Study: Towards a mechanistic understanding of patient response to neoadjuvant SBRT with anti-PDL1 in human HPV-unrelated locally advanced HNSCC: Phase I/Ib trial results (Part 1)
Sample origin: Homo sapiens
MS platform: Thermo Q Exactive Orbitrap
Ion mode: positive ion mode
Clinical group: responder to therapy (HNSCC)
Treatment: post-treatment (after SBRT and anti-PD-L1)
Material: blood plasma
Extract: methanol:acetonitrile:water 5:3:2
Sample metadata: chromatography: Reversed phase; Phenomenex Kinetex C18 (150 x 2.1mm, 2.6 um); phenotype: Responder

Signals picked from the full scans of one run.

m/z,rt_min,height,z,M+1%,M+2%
418.748,3.80,1.8e5,2,49,-
91.006,3.80,1.7e5,-,-,-
343.787,3.80,1.6e5,-,-,-
165.991,3.80,1.5e5,-,-,-
478.329,3.80,1.5e5,-,-,-
732.553,3.80,1.5e5,-,-,-
132.032,3.80,1.5e5,-,-,-
406.748,3.80,1.4e5,-,-,-
92.504,3.80,1.3e5,-,-,-
804.551,3.80,1.3e5,-,-,-
705.581,3.80,1.2e5,-,-,-
100.012,3.80,1.2e5,-,-,-
103.032,3.80,1.1e5,-,-,-
281.157,3.80,1.1e5,-,-,-
143.959,3.80,1.1e5,-,-,-
518.322,3.80,1.1e5,-,-,-
785.652,3.80,1.1e5,-,-,-
317.660,3.80,1.1e5,-,-,-
219.976,3.80,1.0e5,-,-,-
288.160,3.80,1.0e5,-,-,-
100.510,3.80,1.0e5,-,-,-
208.015,3.80,1.0e5,-,-,-
142.984,3.80,9.9e4,-,-,-
82.015,3.80,9.9e4,-,-,-
438.298,3.80,9.8e4,-,-,-
152.047,3.80,9.4e4,-,-,-
150.988,3.80,8.9e4,-,-,-
203.022,3.80,8.8e4,-,-,-
291.647,3.80,7.5e4,-,-,-
379.243,3.80,6.3e4,-,-,-
302.176,3.80,6.1e4,-,-,-
107.026,3.80,5.8e4,-,-,-
156.077,3.80,5.7e4,-,-,-
70.013,3.80,5.7e4,-,-,-
813.683,3.81,1.4e5,-,-,-
140.986,3.81,1.3e5,-,-,-
138.055,3.81,2.6e5,-,-,-
120.026,3.81,1.7e5,-,-,-
811.666,3.81,1.2e5,1,57,-
125.000,3.81,8.6e4,-,-,-
130.035,3.81,7.2e4,-,-,-
689.558,3.82,1.2e5,-,-,-
187.071,3.82,9.9e4,-,-,-
131.024,3.82,9.1e4,-,-,-
287.135,3.82,8.7e4,-,-,-
100.957,3.82,7.9e4,-,-,-
800.614,3.82,7.5e4,-,-,-
125.530,3.83,1.8e5,-,-,-
108.523,3.83,1.2e5,-,-,-
195.020,3.83,8.8e4,-,-,-
202.509,3.83,6.6e4,-,-,-
114.017,3.83,3.3e5,-,-,-
289.631,3.83,2.0e5,-,-,-
98.014,3.83,1.1e5,-,-,-
400.764,3.83,8.5e4,-,-,-
82.639,3.83,7.8e4,-,-,-
83.487,3.83,7.6e4,-,-,-
124.957,3.84,2.4e5,-,-,-
89.009,3.84,2.3e5,-,-,-
168.999,3.84,1.9e5,-,-,-
289.135,3.84,1.6e5,-,-,-
137.037,3.84,1.5e5,-,-,-
131.022,3.84,1.3e5,-,-,-
380.256,3.84,1.2e5,-,-,-
91.009,3.84,1.1e5,-,-,-
113.519,3.84,8.3e4,-,-,-
212.986,3.84,8.2e4,-,-,-
185.989,3.84,7.9e4,-,-,-
498.346,3.84,6.3e4,-,-,-
141.951,3.84,6.2e4,-,-,-
142.987,3.84,5.3e4,-,-,-
240.099,3.84,5.1e4,-,-,-
89.069,3.84,4.8e4,-,-,-
280.655,3.85,3.7e5,-,-,-
343.286,3.85,3.6e5,-,-,-
704.578,3.85,3.6e5,-,-,-
102.128,3.85,3.4e5,-,-,-
310.154,3.85,3.4e5,2,38,-
99.513,3.85,3.0e5,-,-,-
288.135,3.85,2.9e5,-,-,-
165.983,3.85,2.7e5,-,-,-
237.020,3.85,2.6e5,-,-,-
289.641,3.85,2.4e5,-,-,-
546.355,3.85,2.3e5,-,-,-
542.322,3.85,2.3e5,1,32,-
342.278,3.85,2.1e5,-,-,-
80.050,3.85,2.1e5,-,-,-
570.356,3.85,1.9e5,-,-,-
119.014,3.85,1.8e5,-,-,-
196.993,3.85,1.7e5,-,-,-
311.152,3.85,1.7e5,-,-,-
192.022,3.85,1.6e5,-,-,-
309.154,3.85,1.5e5,-,-,-
176.953,3.85,1.5e5,-,-,-
510.355,3.85,1.4e5,-,-,-
87.510,3.85,1.4e5,-,-,-
133.993,3.85,1.3e5,-,-,-
329.270,3.85,1.2e5,-,-,-
115.016,3.85,1.2e5,-,-,-
344.014,3.85,1.2e5,-,-,-
140.011,3.85,1.2e5,-,-,-
166.004,3.85,1.1e5,-,-,-
290.639,3.85,1.1e5,-,-,-
302.019,3.85,1.1e5,-,-,-
108.525,3.85,1.1e5,-,-,-
193.504,3.85,1.0e5,-,-,-
676.546,3.85,9.2e4,-,-,-
419.249,3.85,8.4e4,-,-,-
331.675,3.85,8.3e4,-,-,-
140.021,3.85,8.1e4,-,-,-
407.249,3.85,7.8e4,-,-,-
504.344,3.85,7.7e4,-,-,-
205.082,3.85,7.6e4,-,-,-
421.265,3.85,6.3e4,-,-,-
171.006,3.85,5.8e4,-,-,-
480.308,3.85,5.3e4,-,-,-
109.076,3.85,4.7e4,-,-,-
367.991,3.86,7.6e4,-,-,-
110.521,3.87,3.3e5,-,-,-
150.996,3.87,2.7e5,-,-,-
347.012,3.87,2.3e5,-,-,-
342.015,3.87,2.2e5,-,-,-
200.013,3.87,2.0e5,-,-,-
371.327,3.87,1.5e5,-,-,-
190.979,3.87,1.3e5,-,-,-
199.015,3.87,1.3e5,-,-,-
338.341,3.87,1.2e5,-,-,-
171.959,3.87,9.1e4,-,-,-
124.041,3.87,8.9e4,-,-,-
108.962,3.87,8.2e4,-,-,-
118.065,3.87,7.3e4,-,-,-
293.179,3.87,6.8e4,-,-,-
216.981,3.87,5.7e4,-,-,-
659.835,3.87,5.6e4,-,-,-
302.176,3.87,5.6e4,-,-,-
143.011,3.87,5.2e4,-,-,-
115.051,3.87,5.0e4,-,-,-
211.010,3.87,4.6e4,-,-,-
297.242,3.87,4.2e4,-,-,-
130.159,3.87,4.1e4,-,-,-
99.014,3.87,1.3e5,-,-,-
75.101,3.88,9.9e4,-,-,-
70.013,3.88,6.4e4,-,-,-
129.102,3.88,5.4e4,-,-,-
146.118,3.88,4.7e4,-,-,-
512.335,3.88,2.8e5,1,32,-
494.324,3.88,9.9e4,-,-,-
103.032,3.88,5.3e4,-,-,-
127.972,3.88,4.8e4,-,-,-
289.143,3.89,2.7e5,-,-,-
109.102,3.89,6.1e4,-,-,-
283.631,3.89,4.2e4,-,-,-
194.118,3.90,6.2e4,-,-,-
108.525,3.91,5.5e4,-,-,-
107.026,3.91,4.7e4,-,-,-
582.207,3.91,2.9e5,1,50,-
296.146,3.91,2.7e5,2,33,-
131.035,3.91,2.3e5,-,-,-
310.162,3.91,1.7e5,-,-,-
657.227,3.91,1.2e5,-,-,-
378.242,3.91,1.2e5,-,-,-
112.967,3.91,1.2e5,-,-,-
311.633,3.91,1.1e5,2,46,-
192.062,3.91,9.7e4,-,-,-
240.180,3.91,9.3e4,-,-,-
658.225,3.91,9.2e4,-,-,-
153.033,3.91,7.6e4,-,-,-
381.986,3.91,7.2e4,-,-,-
142.123,3.91,7.2e4,-,-,-
125.096,3.91,5.5e4,-,-,-
612.251,3.91,5.3e4,-,-,-
142.086,3.92,5.4e4,-,-,-
174.999,3.92,8.7e4,-,-,-
85.068,3.92,7.7e4,-,-,-
139.997,3.92,7.6e4,-,-,-
559.131,3.92,5.7e4,-,-,-
173.030,3.93,3.7e5,-,-,-
157.989,3.93,1.7e5,-,-,-
310.663,3.93,1.1e5,-,-,-
217.104,3.93,9.9e4,-,-,-
188.978,3.93,8.9e4,-,-,-
84.067,3.93,7.8e4,-,-,-
118.028,3.93,7.7e4,-,-,-
185.989,3.93,7.6e4,-,-,-
219.500,3.93,7.4e4,-,-,-
203.022,3.93,6.9e4,-,-,-
175.955,3.93,5.7e4,-,-,-
194.975,3.93,5.7e4,-,-,-
96.045,3.93,5.1e4,-,-,-
142.984,3.93,4.8e4,-,-,-
112.956,3.93,4.7e4,-,-,-
94.066,3.93,4.3e4,-,-,-
99.013,3.93,1.9e5,-,-,-
481.981,3.93,1.3e5,-,-,-
109.377,3.93,1.2e5,-,-,-
82.015,3.93,8.5e4,-,-,-
135.992,3.93,7.8e4,-,-,-
206.020,3.93,7.3e4,-,-,-
132.004,3.93,7.2e4,-,-,-
179.014,3.93,6.6e4,-,-,-
